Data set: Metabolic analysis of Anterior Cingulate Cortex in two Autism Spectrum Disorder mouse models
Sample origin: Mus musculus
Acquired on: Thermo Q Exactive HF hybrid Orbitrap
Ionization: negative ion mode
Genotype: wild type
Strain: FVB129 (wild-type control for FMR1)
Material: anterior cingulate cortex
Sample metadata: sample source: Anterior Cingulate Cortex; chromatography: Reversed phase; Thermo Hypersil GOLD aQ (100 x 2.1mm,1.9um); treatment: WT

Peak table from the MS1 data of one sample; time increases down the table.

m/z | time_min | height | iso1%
843.979 | 12.35 | 2.0e5 | -
1048.423 | 12.35 | 2.0e5 | -
1122.379 | 12.35 | 1.9e5 | -
846.925 | 12.35 | 1.8e5 | -
1118.183 | 12.35 | 1.8e5 | -
132.013 | 12.35 | 1.7e5 | -
311.021 | 12.35 | 1.6e5 | -
992.155 | 12.35 | 1.6e5 | -
1210.396 | 12.35 | 1.3e5 | -
933.814 | 12.35 | 1.3e5 | -
1059.032 | 12.35 | 1.2e5 | -
130.929 | 12.35 | 1.1e5 | -
888.609 | 12.36 | 4.0e5 | -
885.613 | 12.36 | 3.5e5 | -
841.282 | 12.36 | 3.1e5 | -
938.034 | 12.36 | 3.1e5 | -
841.333 | 12.36 | 2.8e5 | -
1055.724 | 12.36 | 2.6e5 | -
1202.122 | 12.36 | 2.6e5 | -
996.855 | 12.36 | 2.5e5 | -
841.482 | 12.36 | 2.4e5 | -
841.384 | 12.36 | 2.4e5 | -
888.454 | 12.36 | 2.3e5 | -
884.563 | 12.36 | 2.3e5 | -
937.867 | 12.36 | 2.3e5 | 138
1407.470 | 12.36 | 2.2e5 | -
938.089 | 12.36 | 2.2e5 | -
931.596 | 12.36 | 2.1e5 | 110
1294.741 | 12.36 | 2.0e5 | -
841.533 | 12.36 | 1.8e5 | -
175.952 | 12.36 | 1.7e5 | -
844.130 | 12.36 | 1.6e5 | -
1125.640 | 12.36 | 1.6e5 | 124
1058.972 | 12.36 | 1.6e5 | -
941.028 | 12.36 | 1.4e5 | -
1048.612 | 12.36 | 1.4e5 | -
201.958 | 12.36 | 1.4e5 | -
941.251 | 12.36 | 1.4e5 | -
1048.170 | 12.36 | 1.3e5 | -
1052.357 | 12.36 | 1.3e5 | -
192.035 | 12.36 | 1.2e5 | -
114.950 | 12.36 | 1.1e5 | -
934.814 | 12.36 | 5.4e5 | -
989.804 | 12.36 | 5.2e5 | -
1051.918 | 12.36 | 5.0e5 | -
885.719 | 12.36 | 4.9e5 | -
990.041 | 12.36 | 4.7e5 | -
934.871 | 12.36 | 4.5e5 | -
882.724 | 12.36 | 4.0e5 | -
1122.112 | 12.36 | 3.9e5 | -
993.447 | 12.36 | 3.9e5 | -
882.828 | 12.36 | 3.6e5 | -
888.713 | 12.36 | 3.2e5 | -
986.513 | 12.36 | 3.2e5 | -
888.822 | 12.36 | 3.1e5 | -
937.978 | 12.36 | 2.9e5 | -
1122.045 | 12.36 | 2.9e5 | -
1125.774 | 12.36 | 2.8e5 | -
986.573 | 12.36 | 2.6e5 | -
1055.288 | 12.36 | 2.6e5 | -
1048.234 | 12.36 | 2.6e5 | -
801.269 | 12.36 | 2.5e5 | -
1202.048 | 12.36 | 2.4e5 | -
931.652 | 12.36 | 2.3e5 | -
888.769 | 12.36 | 2.3e5 | -
993.388 | 12.36 | 2.3e5 | -
993.153 | 12.36 | 2.2e5 | -
1299.121 | 12.36 | 2.0e5 | -
882.882 | 12.36 | 2.0e5 | -
1299.050 | 12.36 | 1.9e5 | -
844.279 | 12.36 | 1.8e5 | -
931.985 | 12.36 | 1.7e5 | -
992.329 | 12.36 | 1.5e5 | -
1129.570 | 12.36 | 1.5e5 | -
803.980 | 12.36 | 1.2e5 | -
990.451 | 12.36 | 1.1e5 | -
934.926 | 12.37 | 5.0e5 | -
934.982 | 12.37 | 4.5e5 | -
882.671 | 12.37 | 4.1e5 | -
1051.854 | 12.37 | 3.9e5 | -
993.270 | 12.37 | 3.7e5 | -
1055.538 | 12.37 | 3.3e5 | -
838.436 | 12.37 | 3.1e5 | -
885.508 | 12.37 | 2.9e5 | -
938.144 | 12.37 | 2.9e5 | -
841.233 | 12.37 | 2.6e5 | -
1055.350 | 12.37 | 2.5e5 | -
931.820 | 12.37 | 2.4e5 | -
1125.840 | 12.37 | 2.1e5 | -
986.809 | 12.37 | 2.1e5 | -
1122.179 | 12.37 | 2.0e5 | -
996.502 | 12.37 | 1.7e5 | -
993.683 | 12.37 | 1.7e5 | -
838.384 | 12.37 | 1.6e5 | -
990.392 | 12.37 | 1.6e5 | -
1048.294 | 12.37 | 1.6e5 | -
1206.327 | 12.37 | 1.5e5 | -
290.070 | 12.37 | 1.3e5 | -
220.036 | 12.37 | 1.3e5 | -
1058.843 | 12.37 | 1.3e5 | -
941.360 | 12.37 | 1.2e5 | -
310.240 | 12.37 | 1.2e5 | -
1206.041 | 12.37 | 1.1e5 | -
465.125 | 12.37 | 1.0e5 | -
1050.669 | 12.37 | 1.0e5 | -
217.004 | 12.37 | 5.0e5 | -
989.980 | 12.37 | 4.3e5 | -
1125.907 | 12.37 | 3.0e5 | -
844.179 | 12.37 | 2.9e5 | -
888.663 | 12.37 | 2.8e5 | -
937.923 | 12.37 | 2.8e5 | 100
1052.229 | 12.37 | 2.7e5 | -
986.750 | 12.37 | 2.6e5 | -
990.158 | 12.37 | 2.6e5 | -
156.945 | 12.37 | 2.1e5 | -
1055.663 | 12.37 | 2.0e5 | -
1124.573 | 12.37 | 1.8e5 | 84
986.926 | 12.37 | 1.5e5 | -
1206.259 | 12.37 | 1.5e5 | -
992.387 | 12.37 | 1.4e5 | -
1347.146 | 12.37 | 1.4e5 | -
245.067 | 12.37 | 1.3e5 | -
231.051 | 12.38 | 8.1e5 | -
213.150 | 12.38 | 4.8e5 | -
885.772 | 12.38 | 4.1e5 | -
989.922 | 12.38 | 4.0e5 | -
234.043 | 12.38 | 3.5e5 | -
115.924 | 12.38 | 2.6e5 | -
1121.913 | 12.38 | 2.1e5 | -
230.055 | 12.38 | 2.1e5 | -
1122.311 | 12.38 | 1.9e5 | -
936.977 | 12.38 | 1.9e5 | -
169.124 | 12.38 | 1.7e5 | -
989.684 | 12.38 | 1.6e5 | -
221.032 | 12.38 | 1.4e5 | -
1210.468 | 12.38 | 1.2e5 | -
116.933 | 12.38 | 1.0e5 | -
1129.904 | 12.38 | 9.9e4 | -
276.054 | 12.39 | 7.7e5 | -
277.051 | 12.39 | 5.1e5 | -
218.959 | 12.39 | 4.9e5 | -
175.021 | 12.39 | 4.3e5 | -
174.025 | 12.39 | 4.3e5 | -
844.079 | 12.39 | 2.5e5 | -
116.952 | 12.39 | 1.9e5 | -
257.974 | 12.39 | 1.8e5 | -
189.036 | 12.39 | 1.7e5 | -
173.028 | 12.39 | 1.6e5 | -
274.062 | 12.39 | 1.6e5 | -
1346.896 | 12.39 | 1.4e5 | -
291.067 | 12.39 | 1.0e5 | -
287.223 | 12.40 | 3.0e5 | -
217.962 | 12.40 | 2.6e5 | -
258.970 | 12.40 | 2.3e5 | -
252.929 | 12.40 | 1.6e5 | -
126.930 | 12.40 | 1.3e5 | -
1054.410 | 12.40 | 1.2e5 | -
153.016 | 12.41 | 2.0e5 | -
162.940 | 12.41 | 1.2e5 | -
307.159 | 12.41 | 9.9e4 | -
174.934 | 12.41 | 9.9e4 | -
244.955 | 12.42 | 1.0e6 | -
245.955 | 12.42 | 2.1e5 | -
241.182 | 12.42 | 2.5e5 | -
231.939 | 12.42 | 2.4e5 | -
277.181 | 12.42 | 1.9e5 | -
329.234 | 12.42 | 1.9e5 | -
115.927 | 12.42 | 1.5e5 | -
116.906 | 12.43 | 1.8e5 | -
473.220 | 12.44 | 3.8e5 | 29
327.164 | 12.44 | 3.5e5 | 16
314.243 | 12.45 | 1.3e5 | -
232.935 | 12.45 | 1.0e5 | -
285.208 | 12.46 | 7.3e5 | 19
116.953 | 12.46 | 1.6e5 | -
219.140 | 12.46 | 2.6e5 | -
115.945 | 12.48 | 2.8e5 | -
243.197 | 12.49 | 2.7e5 | 18
466.092 | 12.49 | 1.3e5 | 54
215.166 | 12.49 | 5.4e5 | 13
211.135 | 12.49 | 2.1e5 | -
464.303 | 12.50 | 1.6e5 | 29
339.164 | 12.51 | 6.2e5 | 23
115.916 | 12.51 | 1.5e5 | -
323.154 | 12.51 | 1.4e5 | -
358.297 | 12.51 | 7.0e5 | 22
115.925 | 12.53 | 2.4e5 | -
323.224 | 12.53 | 3.5e5 | 17
227.166 | 12.53 | 1.7e5 | -
297.208 | 12.53 | 1.5e5 | -
391.286 | 12.55 | 1.5e5 | -
116.933 | 12.55 | 1.3e5 | -
370.261 | 12.56 | 6.0e5 | -
115.943 | 12.56 | 3.0e5 | -
331.250 | 12.56 | 1.8e5 | -
351.218 | 12.57 | 6.5e5 | 22
285.127 | 12.57 | 3.3e5 | 18
1473.252 | 12.57 | 2.7e5 | 37
1473.752 | 12.57 | 1.9e5 | -
373.046 | 12.57 | 1.5e5 | -
